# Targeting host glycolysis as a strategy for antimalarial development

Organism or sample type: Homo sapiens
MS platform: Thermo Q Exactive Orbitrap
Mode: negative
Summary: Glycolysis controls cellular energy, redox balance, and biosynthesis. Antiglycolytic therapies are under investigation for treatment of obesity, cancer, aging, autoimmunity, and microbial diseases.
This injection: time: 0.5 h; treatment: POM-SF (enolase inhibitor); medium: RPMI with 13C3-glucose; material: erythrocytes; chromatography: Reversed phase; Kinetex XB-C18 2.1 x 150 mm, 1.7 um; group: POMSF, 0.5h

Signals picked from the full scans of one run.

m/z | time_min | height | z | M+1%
60.016 | 0.04 | 1.5e6 | - | -
60.016 | 0.06 | 1.6e6 | - | -
68.012 | 0.06 | 1.5e6 | - | -
75.007 | 0.06 | 8.4e5 | - | -
74.023 | 0.08 | 2.7e5 | - | -
60.016 | 0.12 | 1.4e6 | - | -
60.018 | 0.14 | 2.8e4 | - | -
164.034 | 0.18 | 1.1e4 | - | -
60.016 | 0.21 | 1.5e6 | 1 | 1
74.023 | 0.21 | 2.8e5 | - | -
65.997 | 0.25 | 2.9e5 | - | -
60.016 | 0.26 | 1.7e6 | 1 | 1
136.050 | 0.28 | 9.9e4 | - | -
91.028 | 0.30 | 1.1e5 | - | -
134.895 | 0.30 | 1.1e4 | - | -
60.016 | 0.32 | 1.6e6 | - | -
68.012 | 0.36 | 1.6e6 | - | -
83.023 | 0.36 | 1.4e6 | - | -
75.007 | 0.36 | 8.5e5 | - | -
72.991 | 0.36 | 5.0e5 | - | -
74.023 | 0.36 | 2.9e5 | - | -
85.003 | 0.38 | 9.4e5 | - | -
98.023 | 0.38 | 7.7e5 | - | -
136.050 | 0.38 | 1.0e5 | - | -
85.003 | 0.43 | 8.4e5 | - | -
60.016 | 0.44 | 1.3e6 | - | -
68.012 | 0.47 | 1.2e6 | - | -
85.003 | 0.49 | 8.4e5 | - | -
98.023 | 0.49 | 7.2e5 | - | -
74.023 | 0.49 | 2.4e5 | - | -
60.018 | 0.49 | 2.5e4 | - | -
68.012 | 0.51 | 1.5e6 | - | -
75.007 | 0.52 | 8.2e5 | - | -
164.034 | 0.52 | 1.1e4 | - | -
60.016 | 0.54 | 1.8e6 | 1 | 1
152.045 | 0.56 | 6.7e4 | - | -
83.023 | 0.57 | 1.3e6 | - | -
98.023 | 0.57 | 7.4e5 | - | -
65.997 | 0.57 | 3.1e5 | - | -
97.039 | 0.57 | 1.7e5 | - | -
112.050 | 0.57 | 1.3e5 | - | -
136.050 | 0.57 | 1.1e5 | - | -
91.028 | 0.57 | 1.0e5 | - | -
60.016 | 0.59 | 1.4e6 | 1 | 1
68.013 | 0.59 | 1.4e6 | - | -
85.028 | 0.61 | 2.8e5 | 1 | 5
60.016 | 0.62 | 1.6e6 | - | -
72.991 | 0.62 | 4.8e5 | - | -
200.173 | 0.62 | 2.1e4 | - | -
68.011 | 0.63 | 1.1e4 | - | -
219.175 | 0.65 | 3.3e4 | - | -
60.016 | 0.66 | 1.5e6 | - | -
83.023 | 0.66 | 1.1e6 | - | -
83.023 | 0.71 | 1.2e6 | - | -
98.023 | 0.71 | 7.1e5 | - | -
85.003 | 0.76 | 9.2e5 | - | -
75.007 | 0.76 | 8.4e5 | - | -
98.023 | 0.76 | 7.4e5 | - | -
203.082 | 0.76 | 1.6e5 | 1 | 13
60.018 | 0.76 | 2.9e4 | - | -
68.012 | 0.78 | 1.5e6 | - | -
83.023 | 0.78 | 1.3e6 | - | -
72.991 | 0.78 | 4.8e5 | - | -
136.050 | 0.78 | 1.2e5 | 1 | 8
91.028 | 0.78 | 1.0e5 | - | -
208.061 | 0.78 | 1.2e4 | - | -
85.003 | 0.80 | 8.8e5 | - | -
75.007 | 0.80 | 8.2e5 | - | -
187.096 | 0.84 | 1.1e4 | - | -
83.023 | 0.85 | 1.0e6 | - | -
68.012 | 0.87 | 1.4e6 | - | -
75.007 | 0.87 | 7.9e5 | - | -
85.003 | 0.88 | 8.9e5 | - | -
98.023 | 0.88 | 7.4e5 | - | -
60.016 | 0.93 | 1.5e6 | - | -
60.016 | 0.97 | 1.5e6 | - | -
136.050 | 0.97 | 9.8e4 | - | -
60.016 | 1.00 | 1.7e6 | - | -
72.991 | 1.00 | 4.7e5 | - | -
68.012 | 1.02 | 1.5e6 | - | -
85.003 | 1.02 | 9.0e5 | - | -
75.007 | 1.02 | 8.2e5 | - | -
98.023 | 1.02 | 7.2e5 | - | -
74.023 | 1.02 | 2.6e5 | - | -
83.023 | 1.04 | 1.3e6 | - | -
116.927 | 1.04 | 1.2e6 | - | -
115.075 | 1.04 | 1.6e5 | - | -
212.074 | 1.04 | 1.1e4 | - | -
68.013 | 1.06 | 1.4e6 | - | -
60.016 | 1.08 | 1.6e6 | - | -
61.987 | 1.08 | 5.0e5 | - | -
237.973 | 1.08 | 1.2e4 | - | -
68.012 | 1.09 | 1.6e6 | - | -
85.003 | 1.09 | 9.3e5 | - | -
75.007 | 1.09 | 8.3e5 | - | -
98.023 | 1.09 | 7.7e5 | - | -
72.991 | 1.09 | 5.2e5 | - | -
611.144 | 1.09 | 4.2e5 | 1 | 24
305.068 | 1.09 | 3.9e5 | 2 | 23
65.997 | 1.09 | 3.2e5 | - | -
354.061 | 1.09 | 2.2e5 | 1 | 12
106.039 | 1.09 | 2.0e5 | - | -
91.028 | 1.09 | 1.1e5 | - | -
168.027 | 1.09 | 1.1e5 | - | -
338.066 | 1.09 | 7.2e4 | - | -
633.126 | 1.09 | 3.2e4 | - | -
306.067 | 1.09 | 3.1e4 | - | -
304.060 | 1.09 | 2.7e4 | - | -
219.175 | 1.09 | 2.2e4 | - | -
60.016 | 1.10 | 2.4e6 | - | -
73.028 | 1.10 | 1.4e5 | - | -
211.928 | 1.10 | 1.1e5 | - | -
210.930 | 1.10 | 7.2e4 | - | -
565.047 | 1.10 | 4.9e4 | - | -
606.074 | 1.10 | 2.8e4 | - | -
322.071 | 1.10 | 1.9e4 | - | -
134.893 | 1.11 | 9.0e6 | - | -
135.893 | 1.11 | 9.9e5 | - | -
61.016 | 1.11 | 8.6e5 | - | -
259.022 | 1.11 | 4.6e5 | - | -
132.899 | 1.11 | 4.3e5 | - | -
137.890 | 1.11 | 3.1e5 | - | -
133.013 | 1.11 | 2.8e5 | - | -
425.080 | 1.11 | 2.6e5 | 1 | 17
262.032 | 1.11 | 2.0e5 | - | -
203.066 | 1.11 | 1.8e5 | - | -
115.002 | 1.11 | 1.5e5 | - | -
147.028 | 1.11 | 1.5e5 | - | -
261.038 | 1.11 | 1.4e5 | - | -
250.093 | 1.11 | 1.1e5 | - | -
138.889 | 1.11 | 8.8e4 | - | -
260.088 | 1.11 | 7.9e4 | - | -
223.926 | 1.11 | 7.0e4 | - | -
300.049 | 1.11 | 6.2e4 | - | -
189.051 | 1.11 | 3.8e4 | - | -
274.104 | 1.11 | 3.1e4 | - | -
146.044 | 1.12 | 8.7e6 | 1 | 6
195.050 | 1.12 | 8.2e6 | 1 | 6
132.029 | 1.12 | 7.9e6 | 1 | 4
89.023 | 1.12 | 2.6e6 | - | -
92.926 | 1.12 | 1.4e6 | - | -
163.839 | 1.12 | 1.3e6 | - | -
165.836 | 1.12 | 1.2e6 | - | -
128.034 | 1.12 | 1.1e6 | 1 | 5
70.944 | 1.12 | 1.1e6 | - | -
191.055 | 1.12 | 1.0e6 | - | -
165.039 | 1.12 | 9.1e5 | - | -
177.039 | 1.12 | 8.3e5 | - | -
72.941 | 1.12 | 7.9e5 | - | -
162.841 | 1.12 | 6.7e5 | - | -
164.838 | 1.12 | 5.7e5 | - | -
290.088 | 1.12 | 5.5e5 | - | -
167.833 | 1.12 | 4.3e5 | - | -
162.838 | 1.12 | 4.3e5 | - | -
160.841 | 1.12 | 4.0e5 | - | -
318.076 | 1.12 | 3.4e5 | - | -
171.005 | 1.12 | 2.9e5 | - | -
149.044 | 1.12 | 2.6e5 | - | -
236.077 | 1.12 | 2.5e5 | - | -
102.054 | 1.12 | 2.5e5 | - | -
166.834 | 1.12 | 2.3e5 | - | -
180.058 | 1.12 | 2.2e5 | 1 | 16
326.064 | 1.12 | 1.9e5 | - | -
267.072 | 1.12 | 1.7e5 | - | -
261.028 | 1.12 | 1.7e5 | - | -
99.924 | 1.12 | 1.7e5 | - | -
229.011 | 1.12 | 1.5e5 | - | -
193.034 | 1.12 | 1.4e5 | - | -
209.066 | 1.12 | 1.3e5 | - | -
168.831 | 1.12 | 9.9e4 | - | -
255.072 | 1.12 | 9.7e4 | - | -
168.989 | 1.12 | 8.7e4 | - | -
171.040 | 1.12 | 8.4e4 | - | -
272.088 | 1.12 | 8.4e4 | - | -
167.996 | 1.12 | 7.1e4 | - | -
161.011 | 1.12 | 6.4e4 | - | -
175.035 | 1.12 | 3.3e4 | - | -
242.078 | 1.12 | 2.9e4 | - | -
96.968 | 1.13 | 3.8e6 | - | -
110.897 | 1.13 | 1.3e6 | - | -
78.957 | 1.13 | 6.6e5 | - | -
104.033 | 1.13 | 4.0e5 | - | -
154.927 | 1.13 | 3.3e5 | - | -
204.004 | 1.13 | 2.1e5 | - | -
200.932 | 1.13 | 1.9e5 | - | -
189.988 | 1.13 | 1.7e5 | - | -
206.001 | 1.13 | 8.1e4 | - | -
191.985 | 1.13 | 7.1e4 | - | -
96.920 | 1.14 | 1.5e6 | - | -
150.885 | 1.14 | 7.9e5 | - | -
152.882 | 1.14 | 7.9e5 | - | -
131.045 | 1.14 | 5.4e5 | - | -
108.900 | 1.16 | 6.5e6 | - | -
110.897 | 1.16 | 4.1e6 | - | -
102.955 | 1.16 | 3.4e6 | - | -
104.952 | 1.16 | 1.2e6 | - | -
146.982 | 1.16 | 6.5e5 | - | -
112.894 | 1.16 | 6.0e5 | - | -
203.020 | 1.16 | 4.4e5 | - | -
162.956 | 1.16 | 1.8e5 | - | -
258.892 | 1.16 | 1.7e5 | - | -
264.837 | 1.16 | 1.6e5 | - | -
205.017 | 1.16 | 1.5e5 | - | -
189.004 | 1.16 | 9.2e4 | - | -
116.971 | 1.17 | 4.7e6 | 1 | 2
118.929 | 1.17 | 1.4e6 | - | -
112.984 | 1.17 | 1.2e6 | - | -
128.958 | 1.17 | 4.8e5 | - | -
120.926 | 1.17 | 4.3e5 | - | -
272.098 | 1.17 | 4.2e5 | - | -
269.088 | 1.17 | 3.7e5 | - | -
157.010 | 1.17 | 3.2e5 | - | -
298.910 | 1.17 | 2.2e5 | - | -
282.937 | 1.17 | 2.0e5 | - | -
213.049 | 1.17 | 1.9e5 | - | -
218.994 | 1.17 | 1.8e5 | - | -
288.882 | 1.17 | 1.7e5 | - | -
274.866 | 1.17 | 1.7e5 | - | -
372.843 | 1.17 | 1.5e5 | - | -
266.835 | 1.17 | 1.4e5 | - | -
304.856 | 1.17 | 1.3e5 | - | -
272.908 | 1.17 | 1.2e5 | - | -
372.882 | 1.17 | 1.2e5 | - | -
276.863 | 1.17 | 1.2e5 | - | -
364.811 | 1.17 | 1.2e5 | - | -
374.840 | 1.17 | 1.1e5 | - | -
184.959 | 1.17 | 1.1e5 | - | -
362.814 | 1.17 | 9.9e4 | - | -
292.966 | 1.17 | 9.4e4 | - | -
194.988 | 1.17 | 8.5e4 | - | -
364.940 | 1.17 | 8.3e4 | - | -
292.838 | 1.17 | 8.3e4 | - | -
172.985 | 1.17 | 7.9e4 | - | -
216.907 | 1.17 | 7.4e4 | - | -
134.035 | 1.17 | 7.3e4 | - | -
136.940 | 1.17 | 5.9e4 | - | -
89.023 | 1.18 | 1.1e7 | 1 | 5
218.042 | 1.18 | 9.6e6 | 1 | 4
182.065 | 1.18 | 9.2e6 | 1 | 3
215.032 | 1.18 | 8.7e6 | 1 | 7
179.055 | 1.18 | 8.5e6 | 1 | 7
127.000 | 1.18 | 6.3e6 | 1 | 3
61.987 | 1.18 | 5.0e6 | - | -
311.024 | 1.18 | 3.3e6 | 1 | 8
145.060 | 1.18 | 3.0e6 | 1 | 5
132.945 | 1.18 | 2.9e6 | - | -
142.974 | 1.18 | 2.9e6 | - | -
306.076 | 1.18 | 2.4e6 | 1 | 12
295.050 | 1.18 | 2.1e6 | 1 | 8
71.012 | 1.18 | 2.1e6 | 1 | 9
92.033 | 1.18 | 1.8e6 | - | -
321.052 | 1.18 | 1.7e6 | 1 | 9
242.087 | 1.18 | 1.5e6 | - | -
239.077 | 1.18 | 1.5e6 | 1 | 9
305.079 | 1.18 | 1.4e6 | - | -
119.033 | 1.18 | 1.4e6 | - | -
228.071 | 1.18 | 1.4e6 | - | -
113.023 | 1.18 | 1.3e6 | - | -
225.061 | 1.18 | 1.2e6 | - | -
116.033 | 1.18 | 1.2e6 | - | -
120.037 | 1.18 | 1.1e6 | - | -
87.007 | 1.18 | 9.0e5 | - | -
134.942 | 1.18 | 8.9e5 | - | -
74.022 | 1.18 | 8.0e5 | - | -
102.026 | 1.18 | 7.8e5 | - | -
143.034 | 1.18 | 7.5e5 | - | -
124.006 | 1.18 | 6.6e5 | - | -
180.049 | 1.18 | 5.7e5 | - | -
171.026 | 1.18 | 4.7e5 | - | -
216.027 | 1.18 | 4.6e5 | - | -
417.154 | 1.18 | 4.4e5 | - | -
344.032 | 1.18 | 3.9e5 | - | -
224.978 | 1.18 | 3.9e5 | - | -
312.926 | 1.18 | 3.9e5 | - | -
213.016 | 1.18 | 3.8e5 | - | -
362.129 | 1.18 | 3.7e5 | - | -
131.033 | 1.18 | 3.7e5 | - | -
393.027 | 1.18 | 3.7e5 | - | -
401.097 | 1.18 | 3.5e5 | - | -
209.004 | 1.18 | 3.5e5 | - | -
61.019 | 1.18 | 3.4e5 | - | -
322.955 | 1.18 | 3.3e5 | - | -
122.043 | 1.18 | 3.3e5 | - | -
306.981 | 1.18 | 3.2e5 | - | -
118.049 | 1.18 | 3.1e5 | - | -
227.064 | 1.18 | 3.1e5 | - | -
491.004 | 1.18 | 2.8e5 | - | -
90.017 | 1.18 | 2.7e5 | - | -
328.058 | 1.18 | 2.7e5 | - | -
410.903 | 1.18 | 2.6e5 | - | -
328.900 | 1.18 | 2.5e5 | - | -
149.044 | 1.18 | 2.5e5 | - | -
79.955 | 1.18 | 2.4e5 | - | -
409.001 | 1.18 | 2.4e5 | - | -
130.049 | 1.18 | 2.3e5 | - | -
129.018 | 1.18 | 2.3e5 | - | -
291.007 | 1.18 | 2.1e5 | - | -
386.953 | 1.18 | 2.1e5 | - | -
475.030 | 1.18 | 2.0e5 | - | -
134.044 | 1.18 | 2.0e5 | - | -
230.923 | 1.18 | 2.0e5 | - | -
384.956 | 1.18 | 1.9e5 | - | -
198.975 | 1.18 | 1.9e5 | - | -
365.139 | 1.18 | 1.8e5 | - | -
314.924 | 1.18 | 1.8e5 | - | -
162.039 | 1.18 | 1.8e5 | - | -
151.051 | 1.18 | 1.8e5 | - | -
240.952 | 1.18 | 1.8e5 | - | -
181.070 | 1.18 | 1.8e5 | - | -
396.887 | 1.18 | 1.8e5 | - | -
506.977 | 1.18 | 1.7e5 | - | -
380.914 | 1.18 | 1.7e5 | - | -
476.988 | 1.18 | 1.7e5 | - | -
187.000 | 1.18 | 1.6e5 | - | -
87.035 | 1.18 | 1.5e5 | - | -
387.082 | 1.18 | 1.4e5 | - | -
216.946 | 1.18 | 1.4e5 | - | -
395.023 | 1.18 | 1.4e5 | - | -
378.955 | 1.18 | 1.4e5 | - | -
136.050 | 1.18 | 1.4e5 | - | -
370.884 | 1.18 | 1.3e5 | - | -
388.856 | 1.18 | 1.3e5 | - | -
466.959 | 1.18 | 1.2e5 | - | -
152.045 | 1.18 | 1.2e5 | - | -
377.053 | 1.18 | 1.2e5 | - | -
298.949 | 1.18 | 1.2e5 | - | -
115.030 | 1.18 | 1.2e5 | - | -
243.038 | 1.18 | 1.2e5 | - | -
174.087 | 1.18 | 1.1e5 | - | -
156.026 | 1.18 | 1.1e5 | - | -
315.018 | 1.18 | 1.1e5 | - | -
410.998 | 1.18 | 1.0e5 | - | -
300.908 | 1.18 | 1.0e5 | - | -
99.007 | 1.18 | 9.9e4 | - | -
468.956 | 1.18 | 9.9e4 | - | -
328.135 | 1.18 | 9.8e4 | - | -
379.011 | 1.18 | 9.6e4 | - | -
144.028 | 1.18 | 9.5e4 | - | -
387.026 | 1.18 | 9.3e4 | - | -
186.037 | 1.18 | 7.8e4 | - | -
462.917 | 1.18 | 7.8e4 | - | -
232.920 | 1.18 | 7.6e4 | - | -
486.833 | 1.18 | 7.5e4 | - | -
402.832 | 1.18 | 7.3e4 | - | -
382.911 | 1.18 | 7.0e4 | - | -
428.874 | 1.18 | 6.4e4 | - | -
412.861 | 1.18 | 5.8e4 | - | -
494.865 | 1.18 | 5.4e4 | - | -
237.091 | 1.19 | 8.1e7 | 1 | 8
335.068 | 1.19 | 4.8e6 | 1 | 12
319.094 | 1.19 | 4.5e6 | 1 | 11
164.054 | 1.19 | 1.5e6 | - | -
161.044 | 1.19 | 1.4e6 | - | -
88.039 | 1.19 | 1.3e6 | - | -
101.023 | 1.19 | 1.1e6 | - | -
79.956 | 1.19 | 9.2e5 | - | -
417.071 | 1.19 | 7.8e5 | - | -
130.061 | 1.19 | 6.9e5 | - | -
513.145 | 1.19 | 6.4e5 | - | -
420.165 | 1.19 | 4.9e5 | - | -
238.089 | 1.19 | 4.7e5 | - | -
433.045 | 1.19 | 4.5e5 | - | -
515.048 | 1.19 | 3.7e5 | - | -
497.172 | 1.19 | 3.4e5 | - | -
212.064 | 1.19 | 3.3e5 | - | -
74.023 | 1.19 | 3.0e5 | - | -
499.074 | 1.19 | 2.8e5 | - | -
403.055 | 1.19 | 2.7e5 | - | -
337.054 | 1.19 | 2.6e5 | - | -
340.064 | 1.19 | 2.5e5 | - | -
531.022 | 1.19 | 2.3e5 | - | -
404.958 | 1.19 | 2.2e5 | - | -
324.090 | 1.19 | 2.2e5 | - | -
420.932 | 1.19 | 2.0e5 | - | -
501.033 | 1.19 | 1.9e5 | - | -
597.051 | 1.19 | 1.5e5 | - | -
419.030 | 1.19 | 1.5e5 | - | -
613.025 | 1.19 | 1.5e5 | - | -
338.929 | 1.19 | 1.4e5 | - | -
388.984 | 1.19 | 1.4e5 | - | -
188.020 | 1.19 | 1.1e5 | - | -
588.981 | 1.19 | 1.1e5 | - | -
426.877 | 1.19 | 1.0e5 | - | -
203.994 | 1.19 | 9.0e4 | - | -
105.018 | 1.19 | 8.9e4 | - | -
502.935 | 1.19 | 8.4e4 | - | -
280.043 | 1.19 | 7.5e4 | - | -
256.966 | 1.19 | 7.0e4 | - | -
240.992 | 1.19 | 7.0e4 | - | -
114.054 | 1.20 | 1.0e6 | - | -
78.984 | 1.21 | 5.6e6 | - | -
89.023 | 1.21 | 5.4e6 | - | -
116.070 | 1.21 | 3.6e6 | - | -
63.961 | 1.21 | 2.6e6 | - | -
138.055 | 1.21 | 1.0e6 | - | -
214.048 | 1.21 | 5.0e5 | - | -
173.103 | 1.21 | 3.9e5 | - | -
125.016 | 1.21 | 3.6e5 | - | -
256.059 | 1.21 | 3.0e5 | - | -
174.029 | 1.21 | 2.2e5 | - | -
